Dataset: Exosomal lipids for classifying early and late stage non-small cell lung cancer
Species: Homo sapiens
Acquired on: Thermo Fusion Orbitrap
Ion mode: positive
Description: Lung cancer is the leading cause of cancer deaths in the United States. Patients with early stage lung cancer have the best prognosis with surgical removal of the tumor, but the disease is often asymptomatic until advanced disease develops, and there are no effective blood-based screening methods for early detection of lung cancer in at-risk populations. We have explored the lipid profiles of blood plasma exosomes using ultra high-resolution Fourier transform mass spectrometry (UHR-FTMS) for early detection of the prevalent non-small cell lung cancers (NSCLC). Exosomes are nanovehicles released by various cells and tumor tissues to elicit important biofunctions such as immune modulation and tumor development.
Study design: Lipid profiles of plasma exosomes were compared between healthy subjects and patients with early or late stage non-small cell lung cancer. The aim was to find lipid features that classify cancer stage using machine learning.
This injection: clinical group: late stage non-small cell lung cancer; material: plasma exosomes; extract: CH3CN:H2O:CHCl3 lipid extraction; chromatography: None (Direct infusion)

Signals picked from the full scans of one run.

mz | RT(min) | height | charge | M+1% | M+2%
353.136 | 0.70 | 1.6e6 | - | - | -
654.640 | 0.70 | 5.4e5 | - | - | -
449.360 | 0.70 | 4.3e5 | 1 | 26 | -
441.298 | 0.70 | 3.9e5 | 1 | 28 | -
371.147 | 0.70 | 3.3e5 | - | - | -
687.626 | 0.70 | 3.1e5 | - | - | -
640.624 | 0.70 | 3.0e5 | - | - | -
414.296 | 0.70 | 2.8e5 | - | - | -
391.284 | 0.70 | 2.8e5 | - | - | -
458.322 | 0.70 | 2.7e5 | - | - | -
659.595 | 0.70 | 2.7e5 | - | - | -
574.395 | 0.70 | 2.6e5 | - | - | -
447.347 | 0.70 | 2.3e5 | 1 | 32 | -
516.390 | 0.70 | 2.3e5 | - | - | -
701.642 | 0.70 | 2.3e5 | - | - | -
468.390 | 0.70 | 2.1e5 | - | - | -
556.442 | 0.70 | 2.1e5 | - | - | -
673.611 | 0.70 | 2.0e5 | - | - | -
715.658 | 0.70 | 1.7e5 | - | - | -
645.579 | 0.70 | 1.7e5 | - | - | -
516.353 | 0.70 | 1.6e5 | - | - | -
469.329 | 0.70 | 1.6e5 | 1 | 39 | -
560.379 | 0.70 | 1.6e5 | - | - | -
413.266 | 0.70 | 1.5e5 | - | - | -
750.500 | 0.70 | 1.5e5 | - | - | -
442.316 | 0.70 | 1.4e5 | - | - | -
370.295 | 0.70 | 1.4e5 | - | - | -
445.408 | 0.70 | 1.4e5 | - | - | -
595.497 | 0.70 | 1.3e5 | - | - | -
692.458 | 0.70 | 1.3e5 | - | - | -
348.181 | 0.70 | 1.3e5 | - | - | -
327.078 | 0.70 | 1.2e5 | - | - | -
732.374 | 0.70 | 1.1e5 | - | - | -
794.526 | 0.70 | 1.1e5 | - | - | -
531.199 | 0.70 | 1.1e5 | - | - | -
688.521 | 0.70 | 1.1e5 | - | - | -
472.327 | 0.70 | 1.1e5 | - | - | -
528.499 | 0.70 | 1.0e5 | - | - | -
628.500 | 0.70 | 9.5e4 | - | - | -
619.425 | 0.70 | 9.4e4 | - | - | -
482.369 | 0.70 | 8.8e4 | - | - | -
369.110 | 0.70 | 7.1e4 | - | - | -
524.361 | 0.70 | 7.1e4 | - | - | -
732.547 | 0.70 | 7.1e4 | - | - | -
460.275 | 0.70 | 6.7e4 | - | - | -
874.786 | 0.79 | 7.4e5 | - | - | -
361.327 | 0.79 | 3.3e5 | - | - | -
801.553 | 0.79 | 2.3e5 | - | - | -
680.633 | 0.79 | 1.7e5 | - | - | -
370.355 | 0.79 | 1.3e5 | - | - | -
672.577 | 0.79 | 1.0e5 | - | - | -
242.284 | 0.79 | 7.3e4 | - | - | -
788.608 | 0.79 | 7.0e4 | - | - | -
550.629 | 0.88 | 8.8e5 | 1 | 36 | 7
408.308 | 0.96 | 2.1e5 | - | - | -
881.757 | 0.96 | 1.4e5 | - | - | -
433.331 | 0.96 | 9.0e4 | - | - | -
299.162 | 0.96 | 6.7e4 | - | - | -
647.459 | 1.05 | 1.8e6 | 1 | 45 | 9
360.324 | 1.05 | 1.4e6 | - | - | -
339.345 | 1.05 | 8.9e5 | - | - | -
279.093 | 1.05 | 5.9e5 | - | - | -
685.436 | 1.05 | 5.8e5 | 1 | 45 | -
337.235 | 1.05 | 4.8e5 | - | - | -
900.801 | 1.05 | 3.5e5 | - | - | -
879.741 | 1.05 | 2.1e5 | 1 | 60 | -
671.574 | 1.05 | 2.1e5 | - | - | -
1194.818 | 1.05 | 1.7e5 | - | - | -
593.598 | 1.05 | 1.2e5 | - | - | -
877.726 | 1.05 | 1.0e5 | - | - | -
853.726 | 1.23 | 6.8e4 | - | - | -
614.818 | 1.41 | 6.9e4 | - | - | -
462.147 | 1.50 | 5.7e5 | 1 | 12 | -
371.101 | 1.50 | 3.9e5 | - | - | -
536.165 | 1.50 | 3.0e5 | - | - | -
445.120 | 1.50 | 2.7e5 | 1 | 14 | -
685.415 | 1.59 | 5.5e5 | 1 | 42 | 9
692.835 | 1.59 | 2.7e5 | - | - | -
624.847 | 1.59 | 2.5e5 | - | - | -
687.548 | 1.59 | 1.9e5 | 1 | 43 | -
294.939 | 1.59 | 1.4e5 | - | - | -
696.607 | 1.59 | 1.3e5 | 1 | 49 | -
760.822 | 1.59 | 1.3e5 | - | - | -
572.845 | 1.59 | 9.1e4 | - | - | -
626.844 | 1.59 | 8.3e4 | - | - | -
828.809 | 1.59 | 7.8e4 | - | - | -
216.923 | 1.59 | 7.2e4 | - | - | -
694.832 | 1.59 | 7.1e4 | - | - | -
490.869 | 1.59 | 7.1e4 | - | - | -
560.872 | 1.59 | 7.0e4 | - | - | -
640.833 | 1.59 | 6.9e4 | - | - | -
226.951 | 1.68 | 7.9e5 | - | - | -
566.889 | 1.68 | 7.5e5 | 1 | 10 | -
430.914 | 1.68 | 6.6e5 | - | - | -
498.901 | 1.68 | 6.2e5 | - | - | -
634.876 | 1.68 | 5.3e5 | - | - | -
702.864 | 1.68 | 4.8e5 | - | - | -
362.926 | 1.68 | 3.7e5 | - | - | -
582.863 | 1.68 | 2.6e5 | - | - | -
446.888 | 1.68 | 2.5e5 | - | - | -
